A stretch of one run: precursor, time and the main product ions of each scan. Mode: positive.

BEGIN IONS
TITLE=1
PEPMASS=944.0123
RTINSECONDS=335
107.9624 22
133.9831 18
206.0439 19
314.1176 12
320.2568 19
323.2664 19
333.1638 17
437.1695 23
451.2001 11
479.2550 18
577.2279 27
605.2903 10
622.1078 13
645.2233 16
673.2819 17
674.3616 14
678.7153 14
697.3156 14
722.7549 22
725.6525 23
731.4974 14
747.8878 15
754.1438 16
758.6323 11
800.8326 16
816.5954 34
848.5701 24
849.3529 15
877.9006 13
943.9995 100
END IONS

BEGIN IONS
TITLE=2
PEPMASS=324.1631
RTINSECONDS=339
95.0844 54
108.0225 42
109.0114 42
111.1157 41
116.0496 46
119.0815 45
120.0783 45
121.0464 51
126.0299 100
134.0984 43
137.0554 45
156.0483 48
161.0958 54
165.0913 43
172.0368 43
176.0593 61
179.0907 42
184.0656 45
191.0760 51
194.9109 49
199.0254 48
208.9251 60
210.1553 52
213.1027 46
213.1637 42
223.0837 60
225.1605 41
234.0464 40
241.0290 45
262.2574 84
270.0664 99
277.1798 43
283.0716 42
285.0079 45
289.8906 59
303.0021 47
END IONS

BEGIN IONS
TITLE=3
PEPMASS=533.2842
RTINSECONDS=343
112.1193 86
154.1227 53
166.2007 72
169.0455 70
171.0153 68
179.1256 44
184.1280 56
209.0405 60
218.9682 79
229.1082 72
265.1464 98
269.2064 77
279.1287 77
305.1216 47
321.1664 47
331.0572 68
331.1513 63
335.9640 100
346.1339 53
352.1249 77
354.8416 67
359.0229 60
371.2188 72
374.2505 56
376.8037 60
395.8020 53
401.1575 46
402.8575 82
424.0127 56
449.1487 65
460.3832 56
463.0090 68
467.1810 58
475.7158 79
489.3340 63
490.2723 67
END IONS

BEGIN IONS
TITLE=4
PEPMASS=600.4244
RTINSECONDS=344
104.1058 62
157.0995 35
157.1320 35
175.1312 29
205.1254 33
220.9282 24
230.9284 31
235.1332 42
243.8836 30
263.2603 29
282.9959 34
323.1776 26
335.1837 27
336.1501 26
337.0958 24
339.8787 26
343.0342 28
345.1053 29
349.1360 28
357.1774 38
363.1831 26
364.1509 26
372.8888 35
384.8474 29
391.1473 32
412.3524 39
421.0425 32
483.0585 27
499.8997 32
503.0998 25
533.2682 42
536.0455 38
582.4001 100
583.4005 52
584.3807 28
598.2803 26
END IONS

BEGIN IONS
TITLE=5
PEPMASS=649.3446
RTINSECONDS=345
179.0748 22
233.1867 20
262.2534 42
264.2652 25
270.0786 24
275.1358 24
295.1224 24
309.1287 25
329.2701 27
345.2157 24
347.1858 20
350.0459 40
359.1354 23
361.8789 24
368.0446 100
369.0586 22
391.2373 22
410.2447 22
418.2206 19
437.2279 25
447.2309 22
453.1725 24
458.8166 20
462.3062 30
503.5366 20
523.5249 20
523.6023 22
530.9832 22
533.2650 20
538.7853 20
596.2997 23
608.8998 21
611.2151 24
631.4357 25
645.8961 27
647.3233 24
END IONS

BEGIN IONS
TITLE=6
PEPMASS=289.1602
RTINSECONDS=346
102.0907 62
106.0878 62
107.0894 64
109.0654 69
110.9881 39
120.0870 62
121.1033 43
142.0204 87
147.0788 54
149.1303 90
183.0650 51
185.1552 48
187.0476 64
201.0689 54
206.8960 43
213.0008 64
219.0884 100
220.0853 46
238.9414 64
241.1091 54
241.2636 64
244.2592 66
247.0761 46
250.0665 15
253.9210 64
258.9374 54
260.9462 46
269.1698 48
270.2746 44
279.1147 57
END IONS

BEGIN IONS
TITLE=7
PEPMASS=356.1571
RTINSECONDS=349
96.0847 44
107.0917 43
121.0991 58
122.1087 66
131.0052 55
147.0260 66
150.0894 47
153.0965 48
156.0372 100
166.0815 49
169.0868 45
175.0284 46
178.1307 57
188.1001 72
191.0267 44
192.0955 56
196.1106 56
199.0899 53
203.0229 73
212.1307 45
219.0252 66
219.0506 86
228.0611 55
237.0620 61
238.0966 53
255.0963 57
266.1226 51
276.1505 49
277.1469 54
278.9025 48
284.9141 45
291.0374 45
296.1733 48
296.8930 46
311.0643 84
314.9405 49
END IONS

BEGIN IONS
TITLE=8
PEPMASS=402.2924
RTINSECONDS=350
100.8839 16
102.0551 31
120.0806 14
149.9996 14
150.0946 13
158.1199 25
161.9028 11
169.1230 15
172.1335 11
174.0748 100
175.0820 27
175.1469 12
176.0731 13
183.1057 11
203.0298 14
204.1003 15
212.1452 11
214.1734 11
216.0767 16
225.9408 14
226.1563 12
228.1961 16
230.1389 97
231.1393 37
232.1396 13
251.8989 12
256.0954 12
256.8891 13
286.2004 48
287.2054 32
311.0698 13
313.1522 13
314.8804 11
342.2568 20
343.2662 12
349.0576 13
END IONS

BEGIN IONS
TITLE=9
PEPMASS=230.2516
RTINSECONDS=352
103.0606 28
105.0645 32
118.0632 35
123.9655 27
131.0418 29
135.0083 10
139.9225 46
147.9786 27
149.1333 29
158.1091 43
159.9689 40
160.0747 33
171.1065 27
172.1103 26
174.9602 35
176.1064 28
187.0945 32
188.0708 100
189.0741 43
191.1508 15
200.9482 35
202.0896 37
203.0963 41
204.0978 30
216.0712 25
END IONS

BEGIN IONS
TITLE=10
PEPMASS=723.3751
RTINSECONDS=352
136.0022 52
150.0388 81
223.0961 62
249.1052 38
265.2536 45
280.0907 53
289.1801 26
321.0525 48
389.1663 52
389.2723 43
403.1375 55
406.3046 60
410.8466 67
413.2787 88
416.9445 41
426.8579 100
427.0594 50
437.1998 69
438.1993 43
439.2122 53
453.1948 50
455.0992 59
456.2931 52
461.2252 57
464.7411 79
467.2416 64
536.0873 81
551.7435 52
561.2416 91
565.2234 43
621.7472 81
622.7997 36
626.1968 36
638.9211 45
655.3350 40
659.2487 84
END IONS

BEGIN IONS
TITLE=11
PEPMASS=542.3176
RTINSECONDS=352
89.0959 29
103.0788 21
107.0856 22
133.1003 20
135.0615 29
150.9642 23
152.0862 22
174.9918 22
177.1615 28
191.0710 26
197.0764 24
205.1512 22
252.9048 25
264.2684 100
276.1953 25
278.1688 20
284.8507 31
293.1740 20
299.1611 20
309.0840 20
311.0992 27
311.1835 22
321.1880 23
322.0625 20
356.1327 31
357.9341 22
360.8431 22
386.0355 28
402.9017 29
427.4132 31
431.7900 23
433.2553 27
433.4915 22
442.2456 23
507.3098 20
522.3655 23
END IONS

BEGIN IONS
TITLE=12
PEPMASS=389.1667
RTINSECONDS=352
108.0434 50
115.0743 68
121.0314 42
135.0037 100
136.9310 53
146.8694 67
146.9562 17
147.1179 23
148.9510 57
149.0093 48
149.0263 42
152.1206 63
164.9204 53
172.9442 48
194.0039 52
249.1083 73
249.1837 67
255.1952 62
262.1960 43
262.2500 68
268.1268 43
276.9154 58
277.1010 68
277.1374 40
277.1805 60
298.1739 62
303.0863 52
312.1462 53
317.1346 47
319.1296 40
327.1004 35
331.2204 37
366.0793 63
367.1502 15
383.8488 32
387.2135 52
END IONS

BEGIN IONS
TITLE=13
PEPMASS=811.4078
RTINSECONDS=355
135.0058 67
163.0622 74
171.1505 51
199.1519 79
203.0496 61
223.1612 77
261.1139 65
285.2367 60
323.0271 100
367.0848 60
421.2465 70
425.2304 47
434.9922 70
439.2032 53
515.2746 60
519.2399 56
525.2801 47
537.5207 56
544.1116 51
547.8413 51
570.8008 44
591.4113 68
597.0149 49
601.0092 39
602.8159 40
607.0992 42
623.0422 72
666.7452 56
670.9350 67
674.6985 47
676.3952 39
688.9484 63
709.3561 63
727.2681 51
759.1266 49
800.9914 60
END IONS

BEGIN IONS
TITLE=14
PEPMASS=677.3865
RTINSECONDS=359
45.0321 21
92.0678 23
114.9057 23
117.0706 27
127.0828 24
131.0851 20
135.0800 24
135.1171 21
136.1253 19
145.0516 27
159.1218 20
161.1299 40
171.1169 21
195.1922 27
242.2021 24
243.2159 36
261.2250 100
284.2934 20
289.1564 21
307.1172 20
327.1148 24
335.2533 36
352.2686 23
353.2646 28
378.0259 23
380.1766 19
413.2707 19
442.7732 22
513.2625 20
513.3075 23
522.3337 25
534.7611 22
543.9547 23
556.0717 21
613.3984 22
675.3456 44
END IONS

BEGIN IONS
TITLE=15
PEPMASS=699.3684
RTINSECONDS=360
107.9752 22
129.0694 32
135.0616 29
147.1131 28
164.1495 25
179.1125 33
199.1466 23
201.1655 24
215.1478 41
233.1053 24
257.1863 23
262.2508 22
267.2184 26
277.1342 30
285.2286 28
323.1529 22
368.9908 26
437.1949 90
438.2016 28
439.1956 30
442.9073 25
493.0177 25
496.1470 23
507.2158 28
516.8082 24
524.5058 23
532.8345 26
544.0151 24
545.7573 25
560.9965 27
651.1893 25
663.0051 25
673.0257 24
679.4123 25
692.0142 24
697.3438 100
END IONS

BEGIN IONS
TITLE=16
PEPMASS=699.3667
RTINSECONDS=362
105.0726 40
119.0926 53
143.0806 36
149.1015 56
164.1136 54
193.1176 40
198.0806 64
244.2070 57
258.2304 51
267.2148 63
281.1808 48
289.1528 49
309.1607 32
378.7805 54
379.1835 60
393.1732 46
433.1970 47
435.2665 43
436.2013 41
437.1871 100
473.1278 52
491.1497 33
500.5763 33
502.0736 52
509.0682 65
515.1891 35
519.7936 38
522.2969 42
532.8845 36
539.3026 62
576.9852 41
641.0151 44
643.0778 53
678.8359 60
683.9637 43
696.4447 35
END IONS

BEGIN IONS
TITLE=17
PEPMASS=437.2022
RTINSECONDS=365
121.0597 53
122.9547 36
123.1203 34
134.9457 34
143.0330 38
151.1230 47
155.0036 45
156.9648 36
174.9705 35
176.0490 36
179.1096 39
191.0598 49
231.9608 57
238.3024 43
240.9057 38
250.1709 35
251.0784 46
261.0786 68
261.1815 34
263.2409 37
272.8860 38
303.1188 100
303.8920 40
304.1159 37
311.2147 57
315.2231 35
332.8556 40
333.0881 49
384.8784 46
386.8723 42
407.1791 37
413.2418 43
417.1960 37
419.1781 38
421.2343 43
433.7023 47
END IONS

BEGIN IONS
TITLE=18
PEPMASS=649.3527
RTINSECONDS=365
123.0430 10
271.0217 18
310.2324 11
350.0364 16
371.2263 12
385.9764 21
395.2041 17
417.2488 14
419.3085 15
423.2096 17
435.9559 14
437.1904 100
438.1564 11
438.1919 30
439.2077 15
456.7943 18
466.0501 18
466.8711 16
469.2135 17
473.2748 12
473.9635 13
499.1655 19
510.7938 19
511.9189 26
514.1910 11
516.1832 29
520.3835 15
534.2864 10
537.3040 12
553.0386 9
558.1849 9
575.1411 12
575.1792 15
579.3634 23
647.2379 16
649.3458 50
END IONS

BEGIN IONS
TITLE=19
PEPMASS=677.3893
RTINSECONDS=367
53.9357 23
95.0870 26
104.0447 23
109.0967 32
121.1023 27
135.0520 24
145.0992 23
159.1177 46
163.0653 25
163.1467 45
164.0676 32
165.1426 27
165.1630 28
175.1495 24
177.1626 35
187.1409 25
217.2133 27
233.2278 61
243.2118 44
244.2137 28
261.2235 100
262.2232 33
263.2440 28
264.2395 24
280.2405 26
291.9343 34
292.8669 25
335.2537 66
353.2749 57
354.2791 43
360.8765 29
437.1955 58
438.2060 27
556.8171 24
569.0189 27
675.3521 60
END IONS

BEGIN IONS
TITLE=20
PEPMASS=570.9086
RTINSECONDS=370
95.0903 59
119.9564 56
125.0580 61
135.0475 46
189.0513 64
195.0001 43
203.1404 48
221.1914 55
275.1592 41
289.1628 65
302.1769 43
313.2650 45
330.9302 48
358.6720 48
363.1791 39
367.2031 60
378.1569 48
379.7920 51
385.8356 39
416.7570 58
424.2256 49
464.2729 51
474.8000 53
477.2404 40
478.0800 44
482.2012 45
498.3875 45
509.3238 45
518.1333 46
530.2089 55
533.3574 55
567.2354 55
567.3918 54
567.8802 100
568.4000 96
569.3325 39
END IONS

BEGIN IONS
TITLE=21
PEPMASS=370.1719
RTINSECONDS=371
99.0473 36
123.1138 36
131.0850 37
138.0337 49
146.0239 37
157.0946 41
173.0358 35
173.1338 65
175.0417 41
191.0229 37
199.0285 37
201.0327 37
201.1626 43
208.1104 70
215.0221 36
223.0009 41
228.0546 43
228.0646 36
228.0709 49
238.1613 37
246.9861 35
258.2749 38
268.2614 50
276.0548 41
277.1273 38
281.1325 36
289.1377 100
293.0604 41
293.2795 37
294.1629 40
302.2741 41
313.0144 38
327.1938 35
341.1778 59
359.2606 45
370.1706 66
END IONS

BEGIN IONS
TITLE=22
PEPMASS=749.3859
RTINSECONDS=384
107.9627 48
159.0162 45
220.1567 48
287.9053 51
289.1392 66
294.1082 65
311.2394 44
368.1765 58
383.1691 81
383.6652 36
392.2818 42
412.1543 43
413.0033 36
437.1930 100
438.2030 40
504.1941 45
519.2719 39
536.9813 55
538.7676 60
555.2689 61
577.2242 53
587.3096 40
603.2953 62
607.7471 44
629.4128 45
653.4609 38
662.9839 42
667.2493 45
692.5738 73
697.9845 38
715.2900 39
728.4874 45
734.8939 49
738.4971 42
746.8608 48
747.3068 48
END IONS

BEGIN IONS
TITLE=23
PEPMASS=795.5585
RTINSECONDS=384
231.2037 48
235.1759 40
283.1801 42
301.8554 25
361.2361 35
379.1718 41
387.2719 40
389.0992 38
389.2445 28
391.2260 27
401.1655 38
406.2922 33
408.1880 33
420.3036 32
422.1254 31
430.7150 52
430.8596 26
461.1864 43
520.5471 41
531.2822 36
584.3614 32
595.3242 29
602.8065 38
613.7380 29
615.2822 36
615.3563 41
625.1707 30
658.9825 53
682.0287 38
709.3248 26
710.6771 39
713.4760 34
736.8700 46
758.7159 36
792.4248 27
795.5507 100
END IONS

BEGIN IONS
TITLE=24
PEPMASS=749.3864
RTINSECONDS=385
135.0058 76
135.0567 82
194.0895 90
229.0839 98
263.2310 61
289.0273 76
305.1526 80
335.1527 63
336.1023 88
361.1564 71
366.3415 88
375.0669 65
406.2919 76
407.6650 96
416.2328 61
425.2057 65
437.2032 80
455.1833 69
481.2306 65
514.7280 67
521.3917 65
541.1628 65
571.2239 76
584.3079 69
588.3369 69
599.0103 67
612.8798 69
632.0814 84
652.7584 69
660.2240 67
701.4006 67
732.9954 100
733.5612 82
735.4006 82
737.2962 63
746.8547 71
END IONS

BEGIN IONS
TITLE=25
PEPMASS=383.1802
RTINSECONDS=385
109.0718 44
109.1030 45
125.9967 44
147.1128 45
149.0893 43
158.9978 75
161.1590 60
163.1511 53
181.1021 52
182.9953 56
194.9139 50
203.1120 46
212.1249 57
219.0378 55
221.1224 100
228.0540 50
229.0658 46
236.0556 66
251.0467 60
251.1319 44
258.9442 62
261.0270 47
279.0886 48
293.1326 47
302.1456 93
303.1602 53
314.1955 43
323.1737 58
324.1620 47
342.0283 45
342.2381 54
355.1150 44
367.2258 61
374.6700 50
381.1990 64
383.1749 97
END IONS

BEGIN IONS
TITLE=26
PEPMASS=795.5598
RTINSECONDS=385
169.8537 61
187.1486 55
277.2131 53
286.2964 69
299.1675 61
305.0657 67
325.1482 80
326.1610 69
329.0609 88
379.3576 67
396.1501 76
400.9937 86
405.2214 55
427.2972 71
431.2063 98
435.2121 80
441.0820 57
442.2155 65
453.1177 100
461.1817 90
465.0880 71
533.2838 80
547.0449 57
547.1333 55
579.7800 82
587.3910 49
600.3164 51
618.3265 57
620.6300 84
634.2900 55
652.3008 71
667.7064 78
723.9279 43
765.8203 73
793.2703 39
793.4273 47
END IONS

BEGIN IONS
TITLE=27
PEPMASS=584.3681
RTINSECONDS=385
131.0894 22
161.0555 17
242.2853 24
244.2876 23
253.0658 24
263.1600 17
269.8890 17
291.1799 19
307.1603 24
316.2379 22
321.2425 22
338.2476 18
349.0092 23
353.1075 20
353.2646 23
371.2108 23
374.8626 19
389.1421 17
410.1321 20
446.3015 20
481.2439 19
482.2448 19
484.5377 22
490.0956 18
497.2017 19
499.0229 25
513.2390 20
520.1880 21
522.0690 22
525.2807 100
526.2844 28
526.9325 18
527.3000 24
555.0433 18
581.2819 21
582.3640 21
END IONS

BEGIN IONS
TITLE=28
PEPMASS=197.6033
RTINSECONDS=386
77.8765 19
101.9544 23
106.9910 22
113.9370 21
113.9859 24
116.9802 23
128.0134 18
130.0572 25
135.9605 23
136.9416 19
138.0716 25
138.9486 28
139.0153 19
140.9594 53
143.0665 28
147.0738 71
151.1085 27
151.1477 25
156.0802 52
156.9635 52
165.0866 100
168.0792 58
170.0123 20
172.1208 20
173.9456 24
174.9738 44
177.0818 52
182.9930 23
184.0661 22
186.0914 22
189.0406 20
191.0353 28
END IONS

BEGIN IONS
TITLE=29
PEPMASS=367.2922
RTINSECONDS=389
107.0890 70
113.0568 28
119.0837 23
125.0645 33
125.1024 40
131.0825 23
133.0993 48
135.1075 23
149.0940 23
153.0569 25
154.1274 23
158.1108 25
161.1286 28
165.1041 23
177.1278 33
178.1544 24
179.1431 100
180.1464 26
192.9874 28
201.1255 28
212.9894 23
223.0748 26
237.2158 23
246.1450 31
275.1952 37
279.0817 24
283.1595 36
292.2981 29
293.1699 26
297.1843 27
299.1363 28
303.2674 39
306.1824 26
307.0188 30
311.1862 31
350.2669 35
END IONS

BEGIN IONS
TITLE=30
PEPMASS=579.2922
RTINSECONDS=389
123.0407 71
131.0848 32
164.0700 44
165.1297 37
169.0426 41
179.1040 42
196.1187 54
212.9817 50
215.0100 40
219.1004 37
228.0757 33
230.9915 32
231.0460 36
246.1418 44
249.0199 33
249.1392 37
270.0883 34
295.1154 38
301.1432 70
303.1531 32
314.1706 45
341.0601 32
353.2649 100
354.2667 34
367.1798 40
377.0543 38
381.3252 34
389.2753 39
397.1646 48
399.0946 38
443.1197 37
503.0365 34
516.2640 36
525.3034 36
529.2190 35
576.4012 40
END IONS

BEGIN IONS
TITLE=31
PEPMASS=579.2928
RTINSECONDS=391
117.0703 40
137.0648 34
154.0485 34
161.0933 42
164.0548 52
184.0738 40
207.0709 34
213.1232 42
242.0220 38
277.1468 32
292.1588 78
304.9579 33
311.0811 32
323.0735 37
327.8129 52
337.2709 41
341.0462 32
353.2668 100
354.2720 78
357.1624 35
397.1648 40
399.1863 43
416.1881 35
419.2797 47
435.2245 33
452.9482 34
457.7559 37
463.2269 38
496.1815 33
515.9252 41
520.1562 39
544.3807 51
562.3843 36
576.3542 37
577.3466 68
577.3976 98
END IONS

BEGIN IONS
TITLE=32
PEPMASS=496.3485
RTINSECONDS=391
104.1057 8
117.0703 8
122.1021 7
124.9956 8
135.1192 8
173.1350 9
181.1154 11
184.0738 100
185.0781 10
207.0652 8
216.1469 11
229.8496 8
241.1775 9
249.1205 8
269.1604 8
283.0659 11
288.9664 8
289.9246 8
301.2019 7
304.1764 8
305.1595 9
309.1534 8
313.2754 8
320.1218 8
355.2125 8
364.2987 10
371.1685 10
378.0793 8
391.1902 10
394.6660 9
443.2666 8
450.9638 8
491.2638 8
492.4777 9
493.3154 20
494.3654 11
END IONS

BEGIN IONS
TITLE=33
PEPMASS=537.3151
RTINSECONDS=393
98.9854 48
104.1118 62
137.0975 54
137.1721 48
147.1129 46
164.0905 52
164.8461 46
165.0608 52
173.0958 49
181.0887 49
182.0864 49
185.0443 100
191.1780 49
195.0418 51
195.0974 52
203.0043 56
211.1116 51
211.1434 44
220.2393 51
248.2355 64
251.2518 48
269.1962 46
277.1401 93
278.1452 47
279.1418 51
285.2097 44
289.1476 58
293.0574 53
308.3492 59
330.0872 49
397.2007 47
491.2508 46
498.5919 53
517.1015 49
530.5619 49
535.3048 48
END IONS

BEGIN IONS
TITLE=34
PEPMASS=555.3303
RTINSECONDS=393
98.9854 7
111.1162 2
155.0098 2
177.0261 5
183.0573 2
198.9806 2
233.0906 35
234.0907 4
251.1041 4
258.0228 2
267.1756 2
287.3246 2
289.1101 4
289.1546 100
290.1573 18
290.1925 4
291.1606 2
292.1555 2
293.1749 4
293.2383 2
301.8311 2
302.1458 2
307.1618 12
313.2737 4
331.2779 2
359.2263 2
371.8400 2
485.2347 2
493.2997 2
END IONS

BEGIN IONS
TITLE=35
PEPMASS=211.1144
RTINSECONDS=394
98.9854 100
100.9939 68
129.0579 60
135.0868 66
147.0622 51
168.1074 14
191.0185 36
197.1069 63
198.1001 32
END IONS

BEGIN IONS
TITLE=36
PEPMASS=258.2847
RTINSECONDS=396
72.0985 20
97.0704 11
105.0725 12
125.0001 12
133.9787 12
134.1100 17
135.1168 12
136.9303 13
137.9353 14
143.0710 13
153.0250 10
154.9415 13
156.0708 10
158.0914 12
170.0947 12
171.0802 11
171.1051 100
172.0500 13
172.1115 56
173.1167 38
178.9950 10
184.1113 26
185.0282 10
185.1117 12
188.1110 11
194.1117 14
198.1280 11
203.0893 10
212.1481 12
216.9260 10
222.9026 11
234.9417 16
248.9383 11
251.1192 11
256.2043 82
256.3024 12
END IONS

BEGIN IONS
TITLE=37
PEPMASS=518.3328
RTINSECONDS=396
104.1109 72
121.1035 23
125.0535 23
146.9832 70
152.0713 29
173.1377 30
187.1133 24
203.0382 23
233.0805 25
240.1031 27
242.2878 65
269.1017 33
277.1104 53
279.1185 23
283.1497 23
293.1190 25
295.0747 27
313.2760 38
316.1884 23
322.2227 30
335.1324 24
339.1450 28
360.9559 26
362.0988 27
375.0284 24
391.2415 25
395.2365 26
411.0476 23
457.3302 29
459.2464 100
460.2461 42
475.2510 24
483.8195 30
489.3204 34
515.3698 23
516.3793 27
END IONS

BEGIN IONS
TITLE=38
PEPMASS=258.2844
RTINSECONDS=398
62.0752 27
98.0573 26
102.9231 24
103.0544 20
103.9555 19
109.1072 25
118.9209 21
120.9327 19
129.0670 27
136.9299 38
138.9634 21
146.9705 33
148.9727 20
154.9472 26
155.2018 21
156.0759 23
156.0982 40
158.0999 26
159.0086 18
160.1173 19
167.0099 26
171.0360 21
171.1035 100
172.1121 85
173.1142 29
174.9521 29
175.0653 24
178.9551 21
184.1127 24
187.0997 29
192.9489 17
202.0017 29
217.1196 33
249.1206 18
253.9469 18
256.2076 80
END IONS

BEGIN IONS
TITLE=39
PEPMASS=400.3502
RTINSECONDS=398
107.0875 39
116.9391 28
121.1145 39
123.0827 31
136.9321 39
141.0807 45
144.1020 32
158.1564 29
177.0036 41
183.1246 35
198.1533 36
219.2126 29
223.0631 37
224.9607 37
230.0822 42
232.9287 30
237.1057 29
239.2389 29
254.9628 33
263.1924 29
264.8579 34
271.1888 38
279.2084 31
280.9637 40
283.2134 29
283.2631 99
289.1729 31
296.2904 100
297.3025 70
302.1424 35
308.3317 33
314.1710 31
333.1280 29
336.8362 30
352.8609 31
400.3549 37
END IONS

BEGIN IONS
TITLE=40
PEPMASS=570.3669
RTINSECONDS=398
104.1079 12
105.1134 12
108.0888 13
109.1009 13
111.0785 11
119.9803 13
127.0400 11
133.1024 11
165.0838 11
173.0173 10
184.0733 100
185.0834 13
189.0923 10
192.0790 11
195.1224 14
207.0968 11
217.1544 14
219.1390 11
246.9859 11
258.1187 12
291.8971 11
293.1361 13
303.1534 19
303.1891 11
315.2691 11
320.8203 11
389.3035 26
392.1082 17
415.8109 11
423.8526 11
443.3716 13
455.1283 13
472.9284 11
500.6072 13
537.0041 11
552.3406 23
END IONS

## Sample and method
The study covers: Acropora, Porites
Instrument: maXis
Transect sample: B
Method: maXis qTOF positive mode
Setting: Flint island
Material: coral or algae tissue disc
Extract: 70% methanol
Project: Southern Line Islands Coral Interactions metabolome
